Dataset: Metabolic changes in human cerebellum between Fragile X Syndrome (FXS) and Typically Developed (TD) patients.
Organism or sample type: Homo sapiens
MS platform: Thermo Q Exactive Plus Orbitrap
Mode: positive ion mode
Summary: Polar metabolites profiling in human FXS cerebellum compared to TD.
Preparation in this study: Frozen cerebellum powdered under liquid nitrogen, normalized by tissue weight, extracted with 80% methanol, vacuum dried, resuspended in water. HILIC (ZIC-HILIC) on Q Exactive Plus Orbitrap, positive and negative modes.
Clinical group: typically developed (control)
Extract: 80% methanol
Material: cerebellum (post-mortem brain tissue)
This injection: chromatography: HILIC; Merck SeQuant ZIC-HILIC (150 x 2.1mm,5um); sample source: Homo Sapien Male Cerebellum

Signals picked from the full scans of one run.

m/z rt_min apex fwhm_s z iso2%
172.060 8.55 5.9e5 13 1 -
148.060 8.57 2.3e6 4 - -
212.053 8.57 4.4e5 13 - -
105.074 8.60 1.9e6 9 1 -
128.071 8.60 3.6e5 13 - -
147.077 8.62 3.4e6 10 - -
105.074 8.62 1.9e6 7 1 -
102.055 8.62 5.2e5 6 - -
76.040 8.62 4.2e5 6 - -
87.045 8.64 9.8e6 12 1 -
86.061 8.64 8.6e6 10 1 -
250.051 8.64 1.5e6 20 1 -
256.093 8.64 1.4e6 12 1 -
234.077 8.64 6.9e5 22 1 -
315.158 8.64 4.9e5 10 - -
308.091 8.67 5.5e6 12 1 4
330.073 8.67 8.4e5 10 1 -
346.047 8.67 5.8e5 9 - -
214.012 8.67 4.1e5 14 - -
130.050 8.69 2.4e7 6 - -
74.097 8.69 8.1e6 26 - -
156.077 8.69 4.9e6 11 - -
106.050 8.69 3.6e6 14 1 -
254.019 8.69 1.1e6 11 - -
118.061 8.69 5.5e5 6 - -
261.108 8.69 4.6e5 11 1 -
122.081 8.72 5.8e6 52 - -
238.045 8.72 1.7e6 13 1 -
384.115 8.72 7.4e5 11 1 -
76.040 8.72 6.3e5 10 - -
149.058 8.72 4.1e5 14 - -
95.061 8.72 3.9e5 404 - -
216.063 8.74 1.0e7 13 1 1
198.053 8.74 1.2e6 11 1 -
171.076 8.74 7.6e5 14 1 -
176.055 8.74 6.2e5 6 - -
431.119 8.74 5.7e5 9 1 -
148.060 8.76 9.9e7 9 1 1
102.055 8.76 4.2e6 10 1 -
131.053 8.76 1.4e6 14 1 -
351.033 8.76 5.4e5 13 - -
245.007 8.76 4.7e5 11 - -
84.045 8.79 1.1e7 9 1 -
246.156 8.79 5.4e6 13 1 -
106.050 8.79 2.1e6 6 - -
262.051 8.79 1.4e6 19 - -
399.129 8.79 9.0e5 10 1 -
185.071 8.79 4.4e5 14 - -
399.144 8.79 3.8e5 20 1 -
184.073 8.81 1.3e8 14 1 1
222.029 8.81 1.1e6 13 - -
367.139 8.84 6.0e6 10 1 2
88.076 8.84 5.0e6 46 - -
206.055 8.84 1.4e6 14 1 -
395.161 8.84 7.1e5 13 1 -
176.103 8.86 3.7e6 14 1 2
159.076 8.86 2.4e6 11 1 -
147.076 8.86 1.3e6 23 - -
104.107 8.86 8.2e5 17 1 -
158.045 8.86 5.4e5 13 - -
125.000 8.86 4.5e5 14 - -
156.077 8.88 6.3e6 7 - -
110.072 8.88 8.5e5 21 - -
100.112 8.88 6.4e5 33 - -
218.150 8.91 4.4e6 19 1 -
276.167 8.91 1.9e6 16 1 -
134.045 8.93 6.8e6 13 1 1
113.108 8.93 2.4e6 36 - -
88.040 8.93 1.1e6 10 - -
187.001 8.93 6.9e5 14 - -
116.035 8.93 4.1e5 13 - -
74.097 8.95 7.8e6 6 - -
230.991 8.95 1.3e6 14 1 41
205.082 8.95 6.4e5 12 - -
272.018 8.95 4.2e5 14 - -
156.077 8.98 8.3e6 9 1 -
241.129 8.98 8.1e6 12 1 1
285.119 8.98 7.0e5 22 1 -
323.002 8.98 6.7e5 10 - -
228.028 8.98 5.3e5 14 1 36
223.119 8.98 4.7e5 12 - -
418.204 8.98 4.3e5 12 1 -
248.160 9.00 2.4e6 13 1 -
201.087 9.00 9.4e5 13 1 -
219.098 9.03 2.2e6 13 1 -
271.104 9.05 5.9e5 12 1 -
88.076 9.08 4.5e6 10 - -
249.108 9.15 9.0e5 18 1 -
489.115 9.15 5.2e5 12 1 -
232.129 9.17 2.1e6 12 1 -
245.113 9.25 2.5e6 15 1 -
303.178 9.25 9.0e5 15 1 -
175.083 9.25 5.7e5 13 - -
260.053 9.30 4.5e5 10 - -
156.991 9.34 1.2e6 57 - -
276.119 9.37 1.3e6 16 1 -
262.151 9.44 3.4e6 12 1 -
241.031 9.47 8.5e5 15 1 10
231.098 9.47 5.4e5 15 1 -
191.066 9.47 3.8e5 13 - -
